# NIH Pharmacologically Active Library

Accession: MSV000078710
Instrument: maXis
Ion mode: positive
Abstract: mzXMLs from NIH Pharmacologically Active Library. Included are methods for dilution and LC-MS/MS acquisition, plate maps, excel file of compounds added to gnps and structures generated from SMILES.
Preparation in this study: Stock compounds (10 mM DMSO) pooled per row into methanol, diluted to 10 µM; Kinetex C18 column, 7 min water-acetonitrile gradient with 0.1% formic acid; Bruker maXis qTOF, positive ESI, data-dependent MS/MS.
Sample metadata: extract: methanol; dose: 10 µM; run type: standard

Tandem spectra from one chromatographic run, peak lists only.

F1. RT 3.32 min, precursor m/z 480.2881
m_z = [56.030,155.081,190.161,209.107,213.095,221.077,231.081,233.143,241.118,260.995,304.169,308.205,315.074,315.099,316.199,343.219,355.214,370.178,372.219,386.225,392.238,400.235,419.265,432.262,447.503,448.244,448.271,451.258]
intensity = [793,602,617,602,705,485,867,632,485,676,558,529,661,558,602,470,617,632,602,514,602,500,646,514,632,999,705,500]

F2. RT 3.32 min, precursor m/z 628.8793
m_z = [107.965,202.056,225.952,280.973,282.008,282.971,283.970,285.921,292.889,342.313,346.905,362.916,363.951,364.923,365.924,366.918,372.917,373.916,374.917,376.910,377.939,419.778,429.874,444.984,477.866,621.152,626.897,628.886]
intensity = [262,312,287,830,281,731,350,250,250,237,275,905,256,999,362,575,649,281,487,481,331,281,275,250,237,250,281,662]

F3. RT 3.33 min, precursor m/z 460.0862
m_z = [67.922,75.047,82.084,108.070,112.023,117.080,124.051,127.026,140.016,141.003,149.037,161.031,166.033,167.033,169.018,178.040,186.137,227.048,242.053,246.129,246.151,247.061,254.105,259.045,260.071,272.148,352.066,396.828]
intensity = [443,546,721,525,453,505,443,453,752,999,958,453,433,762,515,412,412,412,453,422,484,412,566,463,525,453,422,422]

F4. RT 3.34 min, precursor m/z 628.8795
m_z = [142.938,152.943,191.776,247.133,257.965,278.957,280.972,282.971,284.983,285.904,288.907,302.917,304.929,338.827,354.854,356.430,362.922,364.920,366.905,372.916,373.935,374.915,375.923,376.910,507.341,525.281,532.748,626.906]
intensity = [211,239,228,244,278,216,921,855,211,305,278,250,216,222,250,283,999,888,255,611,255,794,228,439,228,255,222,350]

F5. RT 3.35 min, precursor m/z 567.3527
m_z = [83.969,97.113,102.101,123.116,140.922,141.014,149.028,166.161,227.012,227.132,245.155,255.979,257.975,282.989,283.994,284.804,284.988,285.192,285.950,285.993,286.987,373.302,402.202,567.355]
intensity = [50,46,46,77,42,44,76,41,47,50,52,73,125,999,329,41,766,110,67,116,68,40,61,129]

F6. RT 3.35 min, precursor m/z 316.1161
m_z = [54.053,99.039,103.048,106.071,107.051,120.093,123.079,134.038,143.102,145.085,154.017,156.015,158.929,165.113,182.067,183.998,196.077,197.084,199.984,206.002,206.142,218.975,252.031,257.090,260.059,260.150,285.161,289.171]
intensity = [292,406,341,366,447,309,366,455,471,309,349,406,349,374,430,374,317,357,300,357,349,390,309,341,999,300,430,300]

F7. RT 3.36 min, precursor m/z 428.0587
m_z = [123.116,124.119,125.013,126.058,129.995,144.020,159.070,164.962,166.035,166.163,205.046,214.038,216.122,217.121,222.990,227.171,230.144,233.073,244.066,258.970,268.049,276.009,277.231,288.049,311.291,320.204,348.204,348.230]
intensity = [999,500,403,288,317,432,365,375,336,307,423,403,519,490,480,375,355,365,413,298,365,451,384,384,413,547,432,288]

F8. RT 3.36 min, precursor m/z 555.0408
m_z = [110.106,110.999,123.995,125.004,139.034,140.998,141.019,141.043,152.050,153.024,155.031,156.021,167.026,168.933,179.005,202.090,203.053,209.009,211.014,218.057,232.069,260.931,260.995,302.903,355.927,387.028,402.941,426.094]
intensity = [306,313,293,999,366,300,280,280,306,373,293,513,473,286,273,393,273,320,579,293,286,386,320,300,346,273,280,326]

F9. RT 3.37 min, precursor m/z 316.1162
m_z = [99.007,99.049,116.106,119.078,121.067,123.084,126.009,126.058,143.097,152.077,156.017,157.920,169.078,175.088,180.024,182.056,197.081,210.078,225.088,239.088,243.075,254.995,255.093,260.056,262.063,268.107,272.102,300.090]
intensity = [483,330,338,419,298,370,298,475,322,290,435,379,346,387,346,403,330,338,314,354,298,451,395,999,298,330,338,314]

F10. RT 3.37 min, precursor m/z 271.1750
m_z = [62.023,79.102,99.043,116.113,127.976,129.064,131.869,142.127,145.050,149.065,154.071,168.078,169.060,169.099,170.094,171.097,172.112,183.101,184.107,185.122,195.994,196.111,198.128,198.928,199.135,212.146,226.152,229.161]
intensity = [559,426,599,559,506,506,626,586,466,639,599,546,586,506,386,453,386,999,893,893,613,546,813,480,546,320,653,706]

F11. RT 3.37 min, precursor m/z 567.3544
m_z = [95.086,114.095,136.069,150.034,166.158,188.045,202.112,209.934,255.974,282.993,283.979,284.187,284.986,285.994,307.004,309.293,325.712,327.201,343.964,344.921,412.995,425.190,453.277,485.291,486.291,491.806,518.493,567.346]
intensity = [461,567,423,259,413,221,355,192,154,797,269,336,999,451,288,240,375,288,269,355,221,327,269,365,327,327,269,471]

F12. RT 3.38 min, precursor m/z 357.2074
m_z = [99.044,103.095,107.073,110.093,115.040,123.114,143.064,143.092,143.877,144.078,145.048,158.187,159.064,170.993,176.092,177.101,184.133,186.197,202.107,203.111,216.121,217.120,250.139,255.132,268.913,285.188,287.975,340.889]
intensity = [373,198,175,391,969,615,171,999,186,320,630,183,992,175,201,179,186,205,634,164,656,354,186,186,171,179,160,183]

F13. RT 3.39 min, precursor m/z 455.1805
m_z = [123.113,127.900,135.003,140.998,143.102,158.040,166.015,202.118,228.972,239.006,239.089,240.093,241.095,241.123,253.158,264.872,324.112,331.206,341.235,374.438,388.176]
intensity = [80,41,108,51,78,60,68,51,106,75,999,80,51,41,58,65,50,50,58,75,93]

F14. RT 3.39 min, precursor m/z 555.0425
m_z = [62.899,98.008,125.002,126.009,128.870,140.010,140.038,156.023,167.025,168.024,169.096,180.995,190.024,190.046,191.057,197.079,209.030,218.040,230.048,235.001,242.053,250.017,268.917,277.039,324.048,336.169,344.024,413.271]
intensity = [436,446,999,510,510,500,542,531,648,553,563,606,489,553,659,446,457,457,446,425,489,478,648,436,446,489,446,542]

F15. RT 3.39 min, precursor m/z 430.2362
m_z = [83.021,99.043,102.097,111.022,115.041,119.862,123.117,125.963,126.009,128.105,136.083,145.052,159.064,167.019,176.096,194.032,203.104,216.123,217.127,224.962,228.975,242.133,242.927,281.002,298.197,340.893,357.164,387.224]
intensity = [370,348,370,274,481,318,570,296,333,259,281,696,932,289,311,311,244,999,518,311,237,355,259,259,303,185,296,215]

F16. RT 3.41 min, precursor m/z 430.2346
m_z = [99.043,100.048,102.090,110.097,115.038,123.118,126.014,128.106,129.893,134.057,140.134,146.059,149.024,159.065,160.068,176.094,177.096,178.984,196.033,204.929,215.210,216.121,217.125,242.135,252.117,285.006,295.926,350.850]
intensity = [278,104,266,104,288,288,95,165,100,108,95,99,112,672,102,106,102,100,177,87,104,999,185,189,87,99,106,89]

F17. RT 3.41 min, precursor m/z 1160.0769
m_z = [53.065,170.842,191.098,202.113,239.045,239.088,240.089,241.076,241.103,241.910,279.206,313.173,631.869,632.754,642.681,674.749,698.042,705.741,731.646,800.681,807.991,834.853,872.347,877.587,943.938,948.285,956.319,1106.666]
intensity = [126,97,104,112,71,999,233,93,104,88,74,97,83,78,81,83,90,76,140,97,83,109,78,95,83,74,81,85]

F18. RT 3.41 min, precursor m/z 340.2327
m_z = [47.056,101.948,115.032,118.066,134.008,142.168,145.949,146.135,152.866,159.067,162.972,167.076,174.084,178.011,179.077,181.083,185.172,194.012,194.094,195.102,196.110,202.110,207.058,225.964,234.937,239.117,240.129,308.024]
intensity = [112,102,99,163,156,156,220,102,128,144,105,131,175,140,150,105,128,198,999,939,131,131,137,112,191,565,306,150]

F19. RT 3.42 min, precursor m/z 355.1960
m_z = [102.091,103.913,104.031,110.060,123.115,124.064,135.086,140.052,144.080,145.045,146.990,159.062,162.939,169.099,184.968,194.131,194.900,198.888,202.106,212.129,216.118,247.136,252.044,254.052,259.057,276.920,298.196,317.226]
intensity = [521,250,369,402,999,586,380,445,489,315,478,825,630,282,304,673,304,423,576,348,358,478,391,500,369,543,348,402]

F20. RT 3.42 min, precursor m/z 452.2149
m_z = [103.089,110.099,123.110,159.065,166.161,167.158,192.090,199.018,204.055,206.834,214.924,215.982,230.126,242.136,243.138,277.046,278.887,288.867,298.198,299.204,309.969,350.880,355.012,355.042,377.951,384.866,386.989,404.973]
intensity = [293,388,362,336,594,293,336,293,276,525,267,276,448,267,293,293,448,276,999,233,293,474,267,284,258,379,301,233]

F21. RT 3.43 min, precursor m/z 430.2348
m_z = [54.986,91.054,95.072,99.043,101.027,102.090,109.041,115.038,116.045,117.036,123.117,124.124,125.121,138.991,156.106,159.065,159.153,160.070,167.944,176.088,191.079,196.035,216.122,217.125,218.130,242.136,292.882,366.881]
intensity = [79,63,58,307,106,327,58,510,95,62,229,108,73,69,64,782,61,68,59,106,59,58,999,130,61,97,67,64]

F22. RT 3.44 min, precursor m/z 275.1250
m_z = [109.097,118.068,121.061,161.102,166.020,167.076,167.941,170.086,172.935,177.888,179.783,181.922,184.117,185.234,185.836,198.934,201.022,201.123,204.027,216.930,223.118,230.072,232.069,234.943,240.186]
intensity = [326,274,289,126,215,488,252,252,311,252,229,178,377,148,215,303,252,237,400,281,259,999,266,252,281]

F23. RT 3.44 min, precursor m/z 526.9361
m_z = [102.087,104.951,106.950,116.987,122.963,131.961,153.019,153.149,155.017,155.039,180.008,195.039,216.107,222.919,244.950,255.901,282.030,282.084,286.972,292.941,293.919,294.927,296.945,299.986,312.944,330.156,341.227,451.943]
intensity = [437,482,330,419,321,410,999,482,401,392,357,321,330,410,375,366,357,330,464,633,455,606,749,384,526,330,401,455]

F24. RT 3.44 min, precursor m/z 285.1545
m_z = [65.948,87.083,93.070,119.080,119.855,124.111,125.119,130.065,138.961,144.043,144.077,145.049,149.027,152.040,159.112,160.918,168.969,170.964,174.128,182.981,184.117,200.940,226.008,226.161,257.955,257.982,282.995,285.157]
intensity = [324,338,246,289,387,999,331,253,338,781,310,485,408,331,310,302,289,274,295,338,302,295,302,408,317,647,422,809]

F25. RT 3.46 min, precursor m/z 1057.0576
m_z = [136.067,306.921,490.779,532.950,574.801,581.746,620.800,633.200,692.201,692.243,717.725,719.709,773.255,785.586,812.682,864.616,876.796,895.644,913.563,941.011,942.715,943.947,943.990,944.959,945.008,947.004,956.743,1031.900]
intensity = [311,411,277,411,336,294,252,210,319,235,210,201,227,378,201,193,243,235,193,235,252,437,999,336,227,185,235,185]

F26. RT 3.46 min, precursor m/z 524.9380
m_z = [46.067,89.080,104.950,106.949,109.058,132.956,139.986,149.983,150.986,153.022,155.019,171.971,195.045,213.988,249.904,253.899,253.928,256.966,276.923,277.931,292.896,292.940,293.111,294.168,294.940,296.932,310.949,410.798]
intensity = [207,200,238,165,177,196,181,311,181,603,296,158,307,207,169,188,169,181,181,161,169,584,207,196,999,323,254,165]

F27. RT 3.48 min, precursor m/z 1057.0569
m_z = [136.073,137.076,138.059,138.947,143.886,156.963,242.099,557.920,592.002,638.806,667.530,671.181,714.864,735.418,738.358,751.782,754.819,790.900,819.870,897.581,902.137,904.218,912.941,943.999,944.971,945.981,949.651,1041.802]
intensity = [999,532,326,217,217,402,141,597,489,293,369,261,348,358,304,662,478,348,337,434,348,239,554,673,250,500,315,239]

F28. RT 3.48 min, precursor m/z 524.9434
m_z = [100.862,116.128,121.978,132.904,132.959,139.989,146.826,148.968,150.847,153.021,186.914,195.042,242.939,251.905,254.912,255.898,261.899,268.923,280.905,287.957,292.935,294.938,295.945,296.936,319.858,374.807,399.087,399.978]
intensity = [238,254,248,248,265,437,254,248,227,880,232,448,232,243,286,248,221,227,243,238,999,599,227,270,243,232,227,238]

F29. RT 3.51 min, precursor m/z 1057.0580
m_z = [135.008,136.075,137.079,267.876,425.297,585.299,607.821,654.710,693.809,697.763,697.999,706.624,718.055,730.676,730.913,762.918,768.469,786.970,826.717,834.019,859.630,865.335,895.692,915.547,943.952,943.999,945.962,947.010]
intensity = [373,404,535,363,596,464,252,323,414,515,363,404,363,464,394,404,424,404,313,404,494,545,282,282,999,949,282,303]

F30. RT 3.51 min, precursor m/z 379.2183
m_z = [102.092,116.003,116.104,117.069,123.112,125.119,130.040,130.083,146.113,159.057,165.105,190.985,202.110,203.095,204.033,240.065,246.129,253.148,270.839,318.045,338.830,359.224]
intensity = [430,279,462,97,505,430,537,344,333,344,999,344,430,387,408,107,365,344,655,376,279,398]

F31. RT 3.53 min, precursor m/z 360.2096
m_z = [60.924,73.096,98.060,103.056,104.057,107.070,110.089,111.096,121.066,121.089,123.110,129.105,138.092,140.991,156.101,168.137,189.243,193.140,194.152,197.012,198.902,212.168,225.031,232.849,248.119,263.006,302.892,332.116]
intensity = [382,450,460,392,490,509,431,431,490,500,431,323,794,500,999,421,353,480,823,470,480,539,558,382,490,313,421,519]

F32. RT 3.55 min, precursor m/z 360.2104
m_z = [94.062,98.059,103.054,110.095,121.068,122.092,129.952,131.036,134.140,138.093,140.108,143.097,145.049,156.019,156.101,185.142,194.150,194.223,202.101,222.159,224.044,226.074,227.982,249.139,259.063,288.167,296.196,319.129]
intensity = [278,468,365,349,317,341,516,365,396,642,301,452,293,246,999,238,404,103,262,380,214,190,103,246,317,198,270,119]

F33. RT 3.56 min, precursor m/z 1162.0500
m_z = [171.845,181.051,218.216,235.010,239.088,241.068,241.774,242.073,367.255,508.808,538.788,599.703,643.095,647.671,748.849,756.702,779.800,796.833,847.906,851.376,851.631,868.970,887.242,908.011,944.984,965.363,1012.517,1064.558]
intensity = [274,244,193,193,193,999,159,180,137,171,180,171,124,201,133,116,201,163,129,197,133,266,133,167,150,214,137,116]

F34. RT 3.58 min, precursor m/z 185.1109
m_z = [98.983,100.954,114.987,116.970,117.030,128.057,131.002,132.973,141.069,142.066,156.968,160.900,170.039]
intensity = [999,320,245,220,207,264,314,207,207,264,264,226,226]

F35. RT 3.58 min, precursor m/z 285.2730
m_z = [105.071,130.072,133.095,146.995,149.034,155.915,170.094,171.106,180.147,181.086,182.107,182.946,183.108,184.112,185.117,186.091,186.126,187.129,189.141,196.111,198.129,210.128,212.141,224.139,226.141,226.164,229.122,240.175]
intensity = [199,134,192,130,233,185,130,155,161,134,127,192,309,306,999,172,161,158,127,151,395,137,141,168,148,144,144,141]

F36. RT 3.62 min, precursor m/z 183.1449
m_z = [97.074,97.965,98.962,98.986,99.019,109.993,118.948,126.959,129.069,134.938,136.930,155.076,170.037,177.037]
intensity = [411,488,333,999,111,621,611,533,477,555,555,555,433,55]

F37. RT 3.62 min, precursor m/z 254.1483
m_z = [76.016,99.037,100.054,116.972,117.057,130.066,132.078,141.084,152.074,160.083,163.020,165.067,166.051,166.077,167.083,178.068,179.083,180.091,181.100,182.105,191.219,196.111,208.113,210.128,211.136,216.939,236.958,238.158]
intensity = [212,293,224,304,258,178,281,253,258,224,195,574,230,999,247,356,763,562,195,339,293,201,247,195,172,276,276,230]

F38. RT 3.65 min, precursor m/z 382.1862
m_z = [110.093,120.086,132.055,146.065,147.082,148.018,150.027,151.038,163.032,175.033,175.215,184.171,187.034,189.040,191.066,192.134,193.058,202.112,203.069,220.829,269.071,285.188,297.107,297.193,298.115,300.114,311.045,335.275]
intensity = [265,239,213,224,572,219,297,239,260,255,270,250,224,213,999,239,370,213,349,270,375,224,942,291,224,270,219,219]

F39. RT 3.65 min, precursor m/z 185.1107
m_z = [97.957,98.985,101.948,104.997,126.965,127.017,144.989,145.013,156.970,174.985]
intensity = [140,999,367,281,203,297,351,133,273,351]

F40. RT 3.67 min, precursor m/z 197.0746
m_z = [101.948,120.956,121.943,122.949,123.874,137.011,138.949,149.998,152.956,156.961,157.068,174.978,180.944,182.094,184.874]
intensity = [361,336,420,386,168,311,353,42,428,546,445,999,411,277,285]

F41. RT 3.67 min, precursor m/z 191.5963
m_z = [92.061,107.047,107.998,109.941,119.157,123.022,134.943,136.021,136.990,138.015,149.019,149.056,150.024,151.028,152.025,155.972,162.020,162.038,162.124,162.977,163.030,164.041,164.066,165.024,165.047,168.923,188.130,189.051]
intensity = [290,341,316,290,307,341,418,649,393,239,359,341,726,350,341,230,341,324,359,359,999,444,273,290,239,265,213,418]

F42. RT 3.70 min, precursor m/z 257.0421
m_z = [54.917,81.096,89.041,91.056,117.058,129.979,130.068,134.941,142.068,143.072,144.079,145.107,158.099,159.106,160.108,183.912,185.115,192.209,197.104,208.222,221.996,222.998,223.026,224.997,229.782,236.933,238.030,240.023]
intensity = [343,298,328,358,365,306,350,388,328,425,492,358,470,932,336,418,716,336,306,306,306,522,336,999,320,306,924,879]

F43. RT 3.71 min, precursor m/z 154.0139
m_z = [61.918,71.931,90.033,99.000,127.006,154.017]
intensity = [266,273,160,999,173,613]

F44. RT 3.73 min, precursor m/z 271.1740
m_z = [106.073,116.106,117.999,123.119,128.051,137.987,141.074,155.066,158.107,165.067,166.996,173.118,181.067,184.112,185.109,185.127,193.120,195.944,198.137,209.110,211.130,224.915,228.989,252.054,253.161,255.192]
intensity = [806,789,841,526,754,719,561,526,508,456,701,631,526,771,543,999,350,824,614,543,824,438,543,614,754,683]

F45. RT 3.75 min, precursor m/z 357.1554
m_z = [100.112,101.114,102.088,114.091,117.095,125.099,137.001,145.049,153.847,165.065,176.027,186.110,197.054,199.805,210.041,214.035,236.042,239.037,252.049,254.064,254.217,256.044,256.073,266.063,284.067,285.070,291.301,342.118]
intensity = [999,251,241,199,241,235,293,230,199,256,246,225,272,335,199,225,303,230,701,936,267,261,267,214,267,261,204,241]

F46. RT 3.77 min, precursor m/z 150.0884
m_z = [105.064,106.063,107.071,117.054,120.079,137.086]
intensity = [161,999,265,198,229,245]

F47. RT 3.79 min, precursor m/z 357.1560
m_z = [95.078,100.112,123.116,126.893,145.052,173.973,193.090,202.124,203.201,204.844,210.099,211.049,221.048,233.968,240.053,242.066,242.079,243.069,247.934,252.038,253.050,253.075,254.063,256.061,265.302,266.060,267.066,269.042]
intensity = [298,982,236,219,225,196,275,286,202,253,241,236,253,253,286,258,275,236,281,219,370,359,999,225,219,500,241,230]

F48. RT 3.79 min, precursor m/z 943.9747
m_z = [132.985,200.852,205.140,277.901,346.968,405.839,432.221,545.787,576.716,583.009,603.716,627.139,656.877,703.680,719.139,729.703,733.380,789.837,804.623,834.640,874.035,928.415]
intensity = [999,104,916,916,895,562,562,854,500,146,562,500,521,500,645,979,416,541,458,708,583,458]

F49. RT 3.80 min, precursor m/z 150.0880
m_z = [101.116,105.069,106.064,107.074,111.081]
intensity = [471,778,788,999,528]

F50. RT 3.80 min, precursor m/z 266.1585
m_z = [91.053,92.057,95.080,104.047,106.069,114.902,115.009,116.837,117.058,118.068,120.977,125.015,131.062,157.000,164.010,168.083,173.100,174.099,175.102,181.080,185.844,187.805,196.055,196.110,197.118,202.110,213.104,225.115]
intensity = [999,289,239,166,261,211,183,189,183,239,233,316,211,189,189,100,200,278,200,139,61,172,166,672,505,205,266,244]

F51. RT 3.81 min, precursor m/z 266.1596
m_z = [90.955,91.053,105.075,106.065,109.097,118.060,119.067,120.082,120.938,120.989,123.115,126.014,127.017,134.094,135.079,145.080,157.073,175.110,194.076,196.112,197.111,206.133,248.926]
intensity = [122,999,110,172,45,90,95,85,102,110,95,100,80,92,77,92,62,102,105,491,102,95,80]
